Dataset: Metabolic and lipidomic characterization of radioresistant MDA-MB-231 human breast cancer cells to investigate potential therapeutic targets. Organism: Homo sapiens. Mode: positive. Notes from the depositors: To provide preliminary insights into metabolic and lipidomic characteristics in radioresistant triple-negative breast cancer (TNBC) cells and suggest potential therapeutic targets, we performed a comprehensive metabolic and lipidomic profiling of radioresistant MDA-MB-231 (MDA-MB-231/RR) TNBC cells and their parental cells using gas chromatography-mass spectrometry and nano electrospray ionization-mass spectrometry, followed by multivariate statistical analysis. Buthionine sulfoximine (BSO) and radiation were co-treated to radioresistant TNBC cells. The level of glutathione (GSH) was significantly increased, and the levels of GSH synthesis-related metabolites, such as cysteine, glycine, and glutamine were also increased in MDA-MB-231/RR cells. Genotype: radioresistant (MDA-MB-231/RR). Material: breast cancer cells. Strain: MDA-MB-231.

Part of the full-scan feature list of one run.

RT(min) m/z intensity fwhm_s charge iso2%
0.07 575.9 2.1e4 6 - -
0.07 814.8 2.8e4 8 - -
0.07 766.5 2.1e4 3 - -
0.07 1009.8 4.0e4 4 - -
0.07 986.2 3.4e4 7 1 -
0.07 733.9 2.8e4 2 - -
0.07 533.1 2.6e4 6 - -
0.07 579.7 2.2e4 1 - -
0.07 1155.3 2.0e4 1 1 -
0.07 610.4 3.6e4 5 - -
0.07 632.9 2.9e4 2 - -
0.07 805.5 2.2e4 1 - -
0.07 596.3 2.3e4 3 - -
0.07 784.2 2.2e4 1 - -
0.08 832.6 3.1e4 3 - -
0.08 564.1 2.5e4 8 - -
0.08 630.9 2.0e4 1 - -
0.08 563.3 2.8e4 1 - -
0.08 1037.3 3.4e4 3 1 -
0.08 625.0 3.0e4 12 - -
0.08 562.8 2.6e4 2 - -
0.08 790.8 2.5e4 1 - -
0.08 783.6 2.2e4 10 - -
0.08 840.9 2.0e4 6 - -
0.08 703.4 3.7e4 3 - -
0.08 811.6 2.6e4 4 - -
0.08 627.1 2.4e4 1 - -
0.08 591.0 2.2e4 4 - -
0.08 804.8 3.7e4 7 - -
0.08 640.0 2.2e4 4 - -
0.09 785.2 3.2e4 3 - -
0.09 623.0 3.0e4 6 - -
0.09 824.2 2.4e4 7 - -
0.09 686.5 2.0e4 3 - -
0.09 799.7 3.8e4 9 - -
0.09 576.7 3.5e4 8 - -
0.09 1038.7 2.6e4 8 1 -
0.09 782.8 3.3e4 2 - -
0.09 822.7 2.5e4 5 - -
0.09 1040.5 2.4e4 13 - -
0.09 763.5 2.2e4 3 - -
0.09 768.5 3.1e4 5 - -
0.09 817.8 3.1e4 4 - -
0.09 747.5 2.4e4 7 - -
0.10 805.1 3.9e4 4 - -
0.10 720.6 3.9e4 1 - -
0.10 579.1 3.7e4 4 - -
0.10 733.5 3.7e4 10 - -
0.10 576.0 2.6e4 6 - -
0.10 626.2 2.3e4 2 - -
0.10 791.6 2.2e4 3 - -
0.10 565.2 2.0e4 2 - -
0.10 606.9 2.7e4 13 - -
0.10 522.7 2.3e4 2 - -
0.10 1130.4 2.3e4 1 - -
0.10 1015.0 2.1e4 2 - -
0.10 798.5 3.6e4 2 - -
0.10 1036.2 3.1e4 3 1 -
0.10 685.8 2.1e4 4 - -
0.10 1041.3 1.9e4 10 - -
0.10 1037.6 2.1e4 2 - -
0.10 833.9 3.2e4 6 - -
0.10 808.8 3.0e4 6 - -
0.10 836.2 2.0e4 3 - -
0.11 584.7 3.9e4 5 - -
0.11 746.7 3.0e4 1 - -
0.11 671.6 2.2e4 5 - -
0.11 815.7 2.9e4 3 - -
0.11 595.7 2.6e4 5 - -
0.11 747.2 2.0e4 2 - -
0.11 808.2 2.6e4 6 - -
0.11 586.5 2.5e4 3 - -
0.11 722.2 2.1e4 2 - -
0.11 830.7 2.1e4 6 - -
0.11 808.5 3.9e4 9 1 -
0.11 799.1 2.6e4 5 - -
0.11 531.8 2.1e4 2 - -
0.11 1086.8 2.1e4 1 - -
0.11 754.7 2.0e4 1 - -
0.12 703.5 3.3e4 10 1 -
0.12 825.0 3.1e4 3 - -
0.12 614.9 2.4e4 8 - -
0.12 721.5 2.3e4 5 - -
0.12 675.9 2.3e4 8 - -
0.12 811.2 2.3e4 6 - -
0.12 1034.9 2.2e4 1 - -
0.12 774.8 3.7e4 1 - -
0.12 704.4 3.0e4 7 - -
0.12 747.7 2.9e4 1 - -
0.12 766.4 2.7e4 6 - -
0.12 1169.2 2.4e4 3 - -
0.12 773.0 2.4e4 4 - -
0.12 685.3 2.4e4 4 - -
0.12 744.5 2.3e4 5 - -
0.12 1168.1 2.0e4 2 - -
0.12 532.1 4.0e4 2 - -
0.12 835.9 2.5e4 3 - -
0.12 1032.5 2.3e4 5 - -
0.12 795.2 2.2e4 3 1 -
0.12 591.4 2.2e4 2 - -
0.12 596.3 2.1e4 1 - -
0.12 607.1 2.0e4 6 - -
0.12 580.1 1.9e4 4 - -
0.12 759.6 4.2e4 9 - -
0.12 609.5 3.3e4 4 - -
0.12 896.5 3.2e4 4 - -
0.12 824.6 2.8e4 2 - -
0.12 835.4 2.4e4 3 - -
0.12 614.9 2.4e4 4 - -
0.12 842.8 2.3e4 3 - -
0.12 1071.4 2.3e4 2 - -
0.12 809.9 2.2e4 5 - -
0.12 688.0 2.1e4 1 - -
0.12 1037.3 2.1e4 1 - -
0.12 769.5 2.1e4 5 - -
0.12 807.4 2.0e4 10 - -
0.12 816.4 3.7e4 4 - -
0.12 734.5 3.6e4 6 1 -
0.12 774.6 3.5e4 7 - -
0.12 586.1 3.0e4 6 - -
0.12 733.2 2.6e4 3 - -
0.12 912.0 2.0e4 1 - -
0.13 790.8 2.9e4 2 1 -
0.13 764.5 2.3e4 4 - -
0.13 1087.8 2.2e4 1 - -
0.13 810.5 3.4e4 6 - -
0.13 810.5 2.6e4 9 - -
0.13 607.7 2.4e4 11 - -
0.13 791.2 2.3e4 4 - -
0.13 618.6 2.1e4 1 - -
0.13 532.2 4.0e4 4 - -
0.13 610.1 3.9e4 4 - -
0.13 590.8 2.8e4 8 - -
0.13 826.2 2.4e4 11 - -
0.13 624.4 2.4e4 7 - -
0.13 797.5 2.3e4 6 - -
0.13 671.7 2.1e4 2 - -
0.13 609.7 3.6e4 7 - -
0.13 817.9 3.1e4 4 - -
0.13 814.4 2.7e4 2 - -
0.13 775.9 2.6e4 3 - -
0.13 783.9 2.5e4 2 - -
0.13 809.4 2.2e4 4 - -
0.13 595.0 4.2e4 2 - -
0.13 798.8 2.9e4 2 - -
0.13 706.5 2.7e4 4 - -
0.13 611.5 2.6e4 1 - -
0.13 744.5 2.2e4 2 1 -
0.13 640.9 2.0e4 8 - -
0.14 719.9 2.8e4 3 - -
0.14 624.7 2.6e4 5 - -
0.14 704.0 2.4e4 4 - -
0.14 1086.0 2.2e4 1 - -
0.14 785.4 4.2e4 9 - -
0.14 774.7 2.5e4 1 - -
0.14 806.6 2.2e4 5 - -
0.14 686.1 2.2e4 7 - -
0.14 794.6 2.2e4 4 - -
0.14 793.2 2.1e4 4 - -
0.14 791.0 2.0e4 2 - -
0.14 578.1 3.8e4 7 - -
0.14 894.7 2.6e4 5 - -
0.14 983.4 2.1e4 3 - -
0.14 718.2 2.1e4 1 - -
0.14 614.2 2.0e4 6 - -
0.14 816.3 2.9e4 9 - -
0.14 615.8 2.3e4 1 - -
0.14 1034.5 2.7e4 12 - -
0.14 616.7 2.1e4 6 - -
0.14 628.0 2.0e4 2 - -
0.15 833.0 3.2e4 3 - -
0.15 594.2 2.9e4 4 - -
0.15 799.8 2.6e4 1 - -
0.15 796.7 2.6e4 15 - -
0.15 687.3 2.4e4 7 - -
0.15 774.3 2.4e4 3 - -
0.15 824.8 2.3e4 3 - -
0.15 522.5 2.2e4 3 - -
0.15 847.7 2.1e4 1 - -
0.15 731.4 2.1e4 5 - -
0.15 677.9 2.0e4 1 - -
0.15 805.2 3.1e4 2 - -
0.15 774.9 3.1e4 9 - -
0.15 684.2 3.1e4 5 - -
0.15 798.2 2.8e4 4 - -
0.15 733.9 2.0e4 1 - -
0.15 563.1 4.1e4 9 - -
0.15 821.1 3.0e4 4 1 -
0.15 721.3 2.9e4 9 1 -
0.15 807.1 2.4e4 2 - -
0.15 750.4 2.3e4 6 - -
0.15 1038.6 2.3e4 8 - -
0.15 748.5 2.2e4 7 - -
0.15 687.9 2.1e4 5 1 -
0.15 828.5 2.0e4 7 - -
0.15 608.9 4.0e4 10 - -
0.15 782.5 3.3e4 4 - -
0.15 810.7 2.8e4 1 - -
0.15 1033.4 2.1e4 5 - -
0.15 1168.3 2.6e4 4 1 -
